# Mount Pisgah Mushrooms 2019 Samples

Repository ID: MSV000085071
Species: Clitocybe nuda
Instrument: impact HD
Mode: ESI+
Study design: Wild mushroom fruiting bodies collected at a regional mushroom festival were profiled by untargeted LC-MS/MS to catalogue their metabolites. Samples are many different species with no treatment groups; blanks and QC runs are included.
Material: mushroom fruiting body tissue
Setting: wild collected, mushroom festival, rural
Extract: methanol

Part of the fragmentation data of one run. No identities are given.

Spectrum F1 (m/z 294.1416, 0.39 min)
230.122, 100
258.118, 42
212.110, 30
276.130, 23
161.045, 18
86.065, 15
132.076, 12
128.081, 11
120.053, 10
231.125, 10
143.033, 9
112.011, 7
88.008, 7
98.067, 6
127.012, 6
210.093, 6
87.000, 6
164.084, 5
144.077, 5
96.998, 5
248.133, 5
168.079, 4
259.122, 4
170.096, 4
194.098, 3
213.113, 3
156.043, 3
166.064, 3
144.040, 3
138.030, 3
140.082, 2
84.996, 2
182.097, 2
116.079, 2

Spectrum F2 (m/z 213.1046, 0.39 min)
70.031, 100
116.043, 72
72.047, 18
213.105, 7
125.044, 7
98.030, 3
86.065, 2
71.034, 2

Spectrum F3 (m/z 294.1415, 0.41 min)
120.053, 100
230.121, 67
258.118, 31
166.064, 30
212.109, 23
86.065, 17
276.130, 16
161.045, 14
132.076, 12
128.080, 7
143.033, 7
231.125, 7
103.025, 6
88.008, 5
112.011, 5
87.000, 4
210.094, 4
127.012, 4
96.998, 4
131.023, 4
98.066, 4
121.057, 4
164.084, 4
144.077, 4
170.096, 3
213.113, 3
168.079, 3
248.133, 3
149.035, 3
156.043, 3
259.122, 3
194.098, 2
140.082, 2
138.029, 2

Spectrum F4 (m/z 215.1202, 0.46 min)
116.043, 100
72.047, 42
70.031, 35
117.046, 5
86.064, 3

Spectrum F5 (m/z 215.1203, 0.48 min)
116.043, 100
70.031, 36
72.047, 36
117.045, 5

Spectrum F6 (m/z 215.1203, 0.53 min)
116.043, 100
72.047, 32
70.031, 32
117.046, 4

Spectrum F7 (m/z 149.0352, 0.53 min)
103.025, 100
105.015, 35
77.006, 32
84.012, 26
79.021, 23
91.024, 18
95.019, 17
104.028, 6
93.038, 4
102.017, 4
105.042, 3
85.016, 3
106.021, 2
84.049, 2

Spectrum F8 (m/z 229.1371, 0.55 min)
84.997, 100
116.043, 68
70.031, 63
86.065, 46
144.078, 11
121.057, 11
120.053, 6
69.035, 5
229.138, 5
173.059, 5
84.048, 5
84.012, 4
165.079, 4
117.045, 3
71.035, 3
86.001, 2
74.026, 2
183.091, 2
110.042, 2
109.995, 2

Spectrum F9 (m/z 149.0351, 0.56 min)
103.025, 100
77.006, 41
84.012, 34
105.015, 28
79.022, 20
95.019, 17
91.023, 11
104.028, 7
107.020, 6
93.039, 5
78.008, 3
102.017, 3
131.022, 3
92.027, 3
121.036, 3
84.049, 3
96.023, 2
85.015, 2

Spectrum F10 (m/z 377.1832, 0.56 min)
216.105, 100
293.137, 38
341.160, 31
198.093, 19
150.067, 16
116.043, 14
217.108, 12
215.120, 11
359.172, 8
294.140, 7
180.080, 6
199.099, 6
242.087, 5
342.163, 5
234.117, 4
323.149, 4
120.053, 4
295.150, 3
184.076, 3
114.063, 3
154.062, 2
194.061, 2
84.049, 2
196.077, 2

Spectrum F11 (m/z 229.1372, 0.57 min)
84.996, 100
116.043, 73
70.031, 60
86.065, 45
144.077, 7
173.059, 6
120.053, 5
121.056, 5
229.137, 4
84.049, 4
69.036, 4
71.034, 3
117.046, 3
129.052, 2
86.029, 2
87.069, 2
183.092, 2
84.012, 2

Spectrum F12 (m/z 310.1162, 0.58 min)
120.053, 100
132.055, 35
264.107, 27
166.064, 25
292.104, 16
246.096, 12
213.105, 10
103.025, 9
112.011, 9
121.057, 8
161.045, 7
144.055, 7
130.037, 7
162.068, 6
96.998, 6
91.024, 6
143.033, 6
105.041, 5
198.071, 5
180.069, 5
131.024, 4
107.020, 4
265.111, 4
244.080, 4
156.057, 4
228.083, 4
202.068, 4
87.000, 4
215.121, 3
116.042, 3
149.035, 3
98.030, 3
178.064, 3
129.042, 3
70.031, 3
174.069, 3

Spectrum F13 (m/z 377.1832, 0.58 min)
216.105, 100
293.137, 37
341.160, 30
198.093, 18
150.067, 16
116.043, 13
217.108, 12
180.080, 8
215.120, 8
359.172, 7
242.086, 6
199.099, 6
294.140, 5
323.149, 5
234.118, 4
342.164, 4
120.054, 3
184.075, 3
154.063, 3
84.049, 3
114.063, 3
194.061, 3
156.079, 3
295.150, 2

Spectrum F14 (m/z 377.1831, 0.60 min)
216.105, 100
293.137, 36
341.160, 30
198.093, 17
150.068, 14
116.043, 11
217.108, 11
215.121, 7
180.081, 7
359.171, 7
294.140, 6
242.086, 6
199.099, 5
234.116, 4
342.163, 4
323.149, 3
184.076, 3
154.062, 3
114.063, 2
126.064, 2
84.049, 2
156.079, 2
86.064, 2
200.107, 2

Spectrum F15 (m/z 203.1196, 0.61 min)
158.094, 100
86.065, 79
132.075, 29
98.067, 20
84.012, 17
116.042, 13
88.008, 10
114.027, 9
102.026, 9
130.023, 9
159.098, 8
84.997, 7
142.024, 5
96.017, 4
87.067, 4
68.015, 4
176.084, 4
115.027, 4
83.016, 4
116.080, 4
98.031, 3
120.053, 3
128.045, 3
157.061, 3
84.046, 3
103.023, 3
105.041, 2
133.025, 2
74.027, 2
118.036, 2
101.067, 2
97.035, 2
99.071, 2
70.029, 2
142.064, 2
85.019, 2

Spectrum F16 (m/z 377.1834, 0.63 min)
216.105, 100
293.136, 38
341.160, 30
198.093, 19
150.067, 16
116.043, 12
217.109, 11
180.081, 8
359.171, 7
215.121, 7
242.086, 6
199.100, 6
294.139, 6
342.164, 5
234.117, 5
323.148, 4
114.063, 3
184.076, 3
194.062, 3
86.065, 3
72.048, 2
84.049, 2

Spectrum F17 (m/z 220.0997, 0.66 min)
120.053, 100
124.049, 45
103.025, 27
187.005, 26
97.993, 24
90.024, 19
142.061, 17
158.072, 14
202.087, 14
184.076, 13
95.019, 11
130.039, 11
119.046, 11
132.019, 10
96.051, 10
176.085, 9
112.083, 8
85.034, 8
69.994, 8
118.038, 8
186.070, 7
185.061, 7
205.015, 6
113.032, 6
158.036, 6
157.052, 6
86.065, 5
110.042, 5
84.049, 5
172.110, 5
156.057, 5
143.049, 4
116.005, 4
91.023, 4
160.079, 4
100.046, 3

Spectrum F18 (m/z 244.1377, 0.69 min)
84.996, 100
86.065, 14
185.059, 13
144.078, 9
244.138, 9
83.017, 7
132.076, 6
84.049, 6
141.077, 5
110.043, 4
129.076, 4
86.000, 4
84.012, 4
70.032, 4
113.079, 3
109.995, 3
101.029, 2
143.094, 2

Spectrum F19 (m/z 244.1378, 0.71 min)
84.996, 100
86.065, 13
185.060, 12
144.076, 11
244.137, 8
83.017, 7
132.076, 6
84.048, 5
141.076, 4
85.999, 4
84.012, 4
129.075, 4
116.042, 4
143.092, 3
70.032, 3
129.051, 3
101.029, 3
110.043, 3
113.079, 2

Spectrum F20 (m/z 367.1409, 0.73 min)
188.050, 100
146.036, 72
229.080, 35
144.056, 35
156.057, 31
130.039, 26
332.101, 22
189.053, 15
132.054, 14
183.070, 13
168.058, 12
258.097, 12
218.048, 12
303.121, 12
170.038, 12
172.039, 11
276.109, 11
118.037, 10
110.042, 7
281.136, 7
202.063, 7
230.065, 7
349.129, 6
157.059, 6
159.069, 6
230.080, 5
240.085, 5
205.077, 5
145.058, 5
147.041, 5
122.032, 5
184.057, 4
154.026, 4
169.061, 4
198.071, 4
331.118, 4

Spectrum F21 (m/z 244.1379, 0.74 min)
84.996, 100
185.059, 12
86.065, 11
244.137, 7
83.016, 7
144.077, 7
84.049, 6
132.077, 4
129.076, 4
84.013, 3
101.029, 3
86.000, 2
143.094, 2
116.042, 2
70.030, 2

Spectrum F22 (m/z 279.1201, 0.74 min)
136.050, 100
116.043, 24
119.022, 23
91.024, 23
120.053, 14
137.053, 10
70.031, 5
231.096, 5
162.032, 4
175.065, 4
110.041, 3
129.076, 3
277.104, 2
114.026, 2
118.039, 2
84.049, 2

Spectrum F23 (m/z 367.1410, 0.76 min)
188.050, 100
146.035, 65
229.080, 37
144.056, 35
156.057, 32
130.039, 24
332.102, 22
183.071, 15
132.054, 15
258.097, 15
170.038, 14
189.053, 14
168.058, 13
218.047, 11
118.037, 11
276.108, 11
172.038, 10
303.121, 10
230.066, 7
159.068, 7
202.062, 7
147.038, 6
157.062, 5
205.078, 5
145.059, 5
349.128, 5
110.043, 5
184.055, 5
331.119, 4
220.061, 4
240.085, 4
281.135, 4
198.071, 4
120.053, 4
333.105, 4
212.051, 4

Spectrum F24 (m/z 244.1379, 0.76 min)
84.997, 100
185.060, 14
144.077, 9
244.138, 7
83.017, 6
84.049, 5
86.000, 4
132.075, 3
86.064, 3
101.030, 3
184.077, 2
129.075, 2
84.013, 2

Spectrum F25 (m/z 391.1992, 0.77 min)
230.121, 100
355.176, 33
307.153, 32
309.168, 25
164.085, 22
212.110, 21
188.050, 18
231.125, 13
357.191, 10
116.043, 8
216.104, 8
194.098, 7
373.187, 7
86.065, 7
229.137, 6
308.156, 6
339.181, 6
196.114, 6
242.086, 5
146.035, 5
248.133, 5
356.182, 5
150.067, 4
337.165, 4
128.080, 4
196.078, 4
310.173, 3
198.094, 3
231.152, 3
214.088, 3
375.201, 3
144.041, 3
182.096, 3
168.080, 3
210.093, 3
205.078, 3

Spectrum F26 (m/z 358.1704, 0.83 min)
127.006, 100
255.100, 77
314.177, 48
237.089, 42
145.019, 18
310.164, 15
188.050, 13
110.042, 10
256.104, 10
315.180, 6
356.172, 6
128.009, 5
238.091, 5
146.035, 5
209.092, 5
86.064, 5
129.002, 5
116.043, 4
129.076, 4
245.096, 3
70.030, 3
311.163, 3
83.053, 3
185.078, 3
271.096, 2
152.989, 2
156.054, 2
257.098, 2
316.175, 2
72.046, 2
84.049, 2

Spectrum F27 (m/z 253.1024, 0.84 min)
120.054, 100
166.064, 18
153.078, 13
127.006, 9
103.025, 8
195.093, 7
84.048, 7
110.044, 6
121.057, 6
146.036, 6
156.053, 5
149.035, 5
129.076, 5
124.013, 4
107.020, 4
144.056, 4
146.071, 4
86.066, 4
110.066, 4
112.012, 3
131.023, 3
162.065, 3
167.065, 3
207.096, 3
154.081, 3
132.053, 3
135.064, 3
70.032, 3
116.041, 3
211.123, 3
140.006, 3
234.095, 3
192.070, 2
112.059, 2
209.111, 2
163.056, 2

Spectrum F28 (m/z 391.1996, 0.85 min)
230.121, 100
307.153, 32
355.176, 27
164.084, 20
212.110, 20
309.168, 19
231.125, 13
188.050, 11
116.043, 8
194.098, 7
357.192, 7
248.133, 6
216.104, 6
373.188, 6
229.137, 6
242.086, 5
356.179, 5
308.156, 5
150.067, 4
86.064, 4
337.165, 4
128.081, 4
339.181, 3
213.115, 3
196.113, 3
146.035, 3
198.093, 3
184.076, 3
182.096, 3
168.079, 2
231.151, 2
194.061, 2
170.095, 2
210.093, 2
196.077, 2

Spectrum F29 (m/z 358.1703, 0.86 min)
127.006, 100
255.101, 75
314.178, 53
237.089, 45
145.018, 19
310.164, 14
256.104, 10
110.043, 9
128.009, 8
315.180, 8
356.171, 6
209.092, 6
188.049, 6
238.091, 5
86.065, 5
116.043, 4
83.054, 4
129.002, 4
146.035, 4
257.099, 4
316.177, 3
129.076, 3
271.097, 2

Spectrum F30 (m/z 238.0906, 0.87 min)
132.055, 100
120.053, 40
192.081, 31
105.040, 22
130.039, 14
117.029, 12
133.059, 9
103.025, 8
119.045, 6
135.054, 6
91.023, 4
166.064, 4
121.057, 4
115.026, 4
193.084, 3
131.044, 3
